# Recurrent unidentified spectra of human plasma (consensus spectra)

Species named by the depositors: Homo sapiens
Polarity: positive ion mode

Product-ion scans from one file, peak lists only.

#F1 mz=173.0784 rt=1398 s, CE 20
86.0966[41];90.9034[61];122.0194[68];125.9611[51];130.9665[96];131.0856[58];131.9299[126];131.9743[56];148.9771[251];149.9404[291];149.9848[44];150.0142[147];166.9877[75];173.0784[999].

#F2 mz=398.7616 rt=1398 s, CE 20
86.0963[26];184.0732[252];262.2528[40];264.2686[40];295.1942[23];313.2049[41];319.1942[999];320.1976[161];337.2049[462];338.2083[73];357.2484[29];360.2208[99];361.2241[18];398.7615[35].

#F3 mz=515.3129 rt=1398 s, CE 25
86.0949[57];104.1056[767];105.1089[27];240.0985[131];313.2730[99];314.2763[16];359.1796[64];359.6809[16];475.2129[16];478.3289[54];485.7761[198];486.2779[90];486.7793[15];515.3130[999].

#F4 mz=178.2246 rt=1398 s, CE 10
89.0595[36];95.9639[33];111.9682[36];112.9667[40];114.9714[312];119.0854[36];127.9797[29];137.9641[95];137.9874[863];145.9903[26];154.9417[36];155.9746[999];169.9772[52];172.9522[161].

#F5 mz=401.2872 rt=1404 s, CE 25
184.0727[13];319.1945[33];337.2054[23];360.2213[5];401.2874[999].

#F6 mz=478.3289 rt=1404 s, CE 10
478.3290[999].

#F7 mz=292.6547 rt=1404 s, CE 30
56.9645[158];86.0962[389];93.0696[128];104.1067[809];112.9908[103];131.0013[151];158.0390[195];169.0453[735];181.0259[115];184.0732[999];210.9679[106];228.9785[117];240.0996[520];254.1128[167].

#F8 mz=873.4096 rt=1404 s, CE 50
56.9649[999];86.0965[97];179.0016[430];184.0734[102];187.1005[98];197.0122[947];205.1112[343];215.0227[301];220.0282[115];222.9915[660];223.1218[94];241.0020[717];309.1373[208];327.1478[88].

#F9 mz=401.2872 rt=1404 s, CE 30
184.0726[8];319.1942[25];337.2051[17];401.2873[999].

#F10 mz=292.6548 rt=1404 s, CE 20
86.0959[94];104.1065[762];158.0388[90];169.0451[406];178.0504[64];184.0731[478];240.0995[999];241.1031[77];254.1127[44];256.1380[93];263.1181[52];275.2006[51];276.1498[71];284.1513[300].

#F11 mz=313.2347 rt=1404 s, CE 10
248.9003[17];266.9112[8];271.9168[6];313.2348[999].

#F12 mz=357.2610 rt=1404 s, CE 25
184.0726[10];357.2611[999].

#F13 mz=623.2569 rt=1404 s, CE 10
184.0732[13];323.1228[38];363.1155[42];623.2567[999].

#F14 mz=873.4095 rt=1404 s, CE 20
104.1071[69];184.0734[300];317.1061[66];335.1165[485];353.1271[861];354.1307[54];358.1323[58];371.0071[67];376.1432[96];465.1219[108];483.1326[447];595.2577[999];596.2609[143];636.2845[66].

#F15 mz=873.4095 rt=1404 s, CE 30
184.0734[146];222.9914[267];241.0019[270];309.1372[55];317.1056[77];335.1164[605];336.1198[40];353.1270[999];354.1303[68];358.1325[64];371.0072[84];371.1376[40];376.1430[96];483.1325[41].

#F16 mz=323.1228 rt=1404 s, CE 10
62.9819[34];210.9980[5];323.1230[999].

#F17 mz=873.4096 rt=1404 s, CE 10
184.0734[15];595.2576[999];596.2612[133];613.2680[31];636.2844[46];873.4092[15].

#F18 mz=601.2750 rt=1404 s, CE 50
62.9818[999];67.0543[33];69.0699[12];79.0542[12];81.0699[25];93.0698[11];95.0855[23];104.1070[14];167.0079[19];210.9977[102];229.0087[21];323.1228[67].

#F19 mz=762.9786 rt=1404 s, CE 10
104.1058[190];105.1087[5];184.0718[7];515.3123[42];515.8144[19];762.9786[999].

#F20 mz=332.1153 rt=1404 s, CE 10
178.9639[12];219.9903[999];220.9943[50];238.0009[316];239.0048[12];261.0169[67];277.2163[11];291.0887[19];295.2268[20];309.1373[18];332.1155[576].

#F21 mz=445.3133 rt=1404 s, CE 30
163.0140[6];184.0720[7];445.3134[999].

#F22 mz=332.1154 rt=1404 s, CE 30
57.0700[22];71.0857[27];95.0857[20];178.9636[19];194.9740[19];196.9744[999];197.0120[27];197.9787[35];214.9850[742];215.9888[28];219.9904[709];220.9941[35];238.0009[268];261.0170[38].

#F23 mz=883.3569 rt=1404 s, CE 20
69.0335[34];104.1069[56];184.0733[383];281.0996[76];283.0188[85];367.1362[161];453.1730[365];454.1769[34];539.2100[279];540.2135[32];625.2462[133];711.2834[62];797.3204[61];883.3570[999].

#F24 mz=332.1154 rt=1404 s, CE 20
71.0858[16];99.0806[14];178.9637[13];196.9744[160];197.0121[15];214.9849[145];219.9903[999];220.9940[50];238.0009[496];239.0045[26];261.0168[86];332.1154[13].

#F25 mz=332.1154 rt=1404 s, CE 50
57.9351[39];140.9846[366];164.0006[65];168.9795[424];170.9952[47];186.9901[485];191.9955[87];196.9744[803];205.0006[55];210.0061[69];214.9850[999];215.9889[39];219.9904[168];238.0010[124].

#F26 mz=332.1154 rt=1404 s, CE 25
57.0701[13];71.0858[22];95.0858[13];178.9638[16];196.9745[504];197.0121[26];197.9788[17];214.9850[513];215.9890[21];219.9904[999];220.9941[49];238.0010[524];239.0046[28];261.0170[70].

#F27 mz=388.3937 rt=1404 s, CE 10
388.3938[999].

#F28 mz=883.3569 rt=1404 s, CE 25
184.0732[574];195.0626[102];281.0994[571];283.0187[86];367.1361[901];368.1393[65];453.1729[999];454.1766[101];539.2099[582];540.2124[75];625.2468[252];711.2833[118];797.3204[80];883.3572[259].

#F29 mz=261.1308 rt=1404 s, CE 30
95.0853[10];120.0804[9];168.9793[9];172.9520[9];184.0994[15];196.9295[18];196.9742[193];214.9403[57];214.9849[128];219.9456[30];219.9902[74];237.9561[28];238.0009[24];261.1310[999].

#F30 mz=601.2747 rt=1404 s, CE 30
62.9818[332];67.0543[16];81.0700[22];83.0856[11];95.0856[23];109.1012[12];210.9978[63];323.1230[999];324.1263[87];364.1491[10].

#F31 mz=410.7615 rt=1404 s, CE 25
86.0964[104];89.0597[45];133.0859[32];184.0733[238];271.1431[26];319.1943[999];320.1977[177];337.2050[518];338.2082[86];341.1784[46];342.1820[17];343.1936[19];360.2209[132];361.2252[24].

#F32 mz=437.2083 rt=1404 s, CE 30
57.0698[79];71.0855[89];149.0232[999];150.0265[69];167.0338[87];222.9913[211];241.0019[140];317.1054[35];335.1165[251];336.1198[35];353.1270[330];354.1305[47];371.0072[71];437.2037[45].

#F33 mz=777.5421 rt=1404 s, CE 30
86.0936[380];146.9791[75];184.0708[400];362.1728[100];443.2542[73];478.3277[817];479.3311[165];502.3277[999];503.3312[210];509.3015[65];521.3013[90];575.5023[272];576.5060[91];664.2682[64].

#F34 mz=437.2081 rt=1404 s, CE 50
56.9651[203];57.0702[89];71.0858[82];149.0235[999];150.0268[72];179.0017[80];197.0123[200];205.1112[68];215.0228[71];222.9915[225];241.0021[285];264.0181[30];309.1374[52];353.1272[39].

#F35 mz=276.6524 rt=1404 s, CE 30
57.0690[21];81.0690[10];107.0847[12];121.1003[14];149.1322[11];179.1062[73];193.9295[19];211.9404[32];235.1691[999];236.1726[131];259.2057[10].

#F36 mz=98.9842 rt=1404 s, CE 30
57.0448[7];58.0288[7];70.0652[7];98.9843[999].

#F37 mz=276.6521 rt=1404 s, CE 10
193.9292[74];211.9402[120];234.9561[85];235.1689[999];235.9613[93];236.1722[128];253.9721[37].

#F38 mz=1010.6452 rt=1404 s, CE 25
60.0760[17];86.0918[35];104.1024[999];105.1057[33];184.0692[12];198.0849[16];478.3266[13];496.3373[13];510.3530[30];515.3108[75];515.8125[29];762.9780[23];763.4798[15].

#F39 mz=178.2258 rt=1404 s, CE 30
55.9342[52];57.0332[36];57.0697[999];91.0540[46];95.0489[73];114.9714[95];119.0854[74];123.0439[210];127.9797[46];145.9901[36];154.9417[62];155.9746[42];163.0752[38];172.9522[364].

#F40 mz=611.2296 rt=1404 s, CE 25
57.0702[128];71.0858[221];105.0337[972];184.0734[300];289.0885[330];299.0001[171];307.0992[620];316.0138[135];317.0107[999];324.9794[295];341.9932[122];342.9900[803];419.2243[166];437.1046[380].

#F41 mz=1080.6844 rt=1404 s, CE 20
86.0960[299];104.1065[87];146.9812[274];184.0728[63];323.1224[180];437.2038[24];575.5024[48];597.4848[323];598.4884[45];721.4773[452];722.4809[76];780.5507[999];781.5541[192];788.5186[19].

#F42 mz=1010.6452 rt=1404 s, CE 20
86.0966[20];104.1070[999];105.1103[38];510.3556[29];515.3134[27];515.8151[11];762.9793[38];763.4811[26];1010.6448[12].

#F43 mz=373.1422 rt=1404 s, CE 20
178.9639[12];196.9744[22];214.9851[23];219.9905[999];220.9943[47];238.0011[601];239.0048[30];261.0171[72];291.0889[13];332.1155[305];333.1184[35];350.1261[152];351.1293[17];373.1423[26].

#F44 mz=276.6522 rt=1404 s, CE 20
121.1005[11];171.1187[13];211.9406[21];235.1691[999];235.9613[29];236.1725[149];259.2053[12].

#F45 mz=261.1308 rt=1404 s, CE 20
219.9453[7];237.9561[9];261.1309[999].

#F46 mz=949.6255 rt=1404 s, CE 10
104.1068[16];496.3392[999];497.3426[101].

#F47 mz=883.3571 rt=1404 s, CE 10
184.0733[18];883.3571[999].

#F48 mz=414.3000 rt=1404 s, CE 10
271.1531[16];339.2677[18];393.2657[9];393.7676[5];397.2954[39];398.2994[5];414.2999[999].

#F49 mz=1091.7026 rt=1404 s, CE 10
104.1059[139];184.0721[22];496.3391[23];528.3435[15];546.3546[999];547.3579[80];560.3703[23];649.4546[152];650.4577[10];1091.7028[388].

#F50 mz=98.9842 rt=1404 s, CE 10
70.0652[6];98.9842[999].

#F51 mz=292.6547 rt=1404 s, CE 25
56.9645[80];86.0962[265];93.0697[85];104.1068[943];158.0390[205];169.0453[885];178.0506[112];181.0259[95];184.0732[866];224.1046[106];240.0995[999];254.1128[135];256.1381[101];284.1513[207].

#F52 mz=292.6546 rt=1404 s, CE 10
104.1067[999];184.0731[171];240.0993[966];275.2002[229];284.1516[261].

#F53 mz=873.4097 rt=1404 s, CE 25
184.0734[202];222.9914[80];241.0020[89];317.1055[71];335.1166[572];336.1199[45];353.1271[999];354.1305[76];358.1326[64];371.0073[90];371.1376[42];376.1431[100];483.1327[156];595.2580[95].

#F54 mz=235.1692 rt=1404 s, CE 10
193.9299[7];235.1692[999].

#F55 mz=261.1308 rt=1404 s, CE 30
214.9401[7];237.9562[6];261.1309[999].

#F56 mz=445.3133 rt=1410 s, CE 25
184.0726[12];445.3134[999].

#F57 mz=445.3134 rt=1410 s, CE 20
184.0723[9];445.3133[999].

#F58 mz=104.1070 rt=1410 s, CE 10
58.0652[18];60.0444[6];60.0808[13];61.0284[5];62.0487[12];62.9291[9];104.1070[999].

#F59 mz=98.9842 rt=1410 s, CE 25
56.9648[5];57.0448[6];70.0652[9];98.9842[999].

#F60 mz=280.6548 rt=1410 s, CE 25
69.0695[116];86.0960[178];104.1067[273];117.9592[342];135.9697[107];158.9858[184];169.0452[449];178.0504[164];181.0258[115];184.0731[426];215.9268[368];233.9374[260];238.9426[113];240.0994[999].
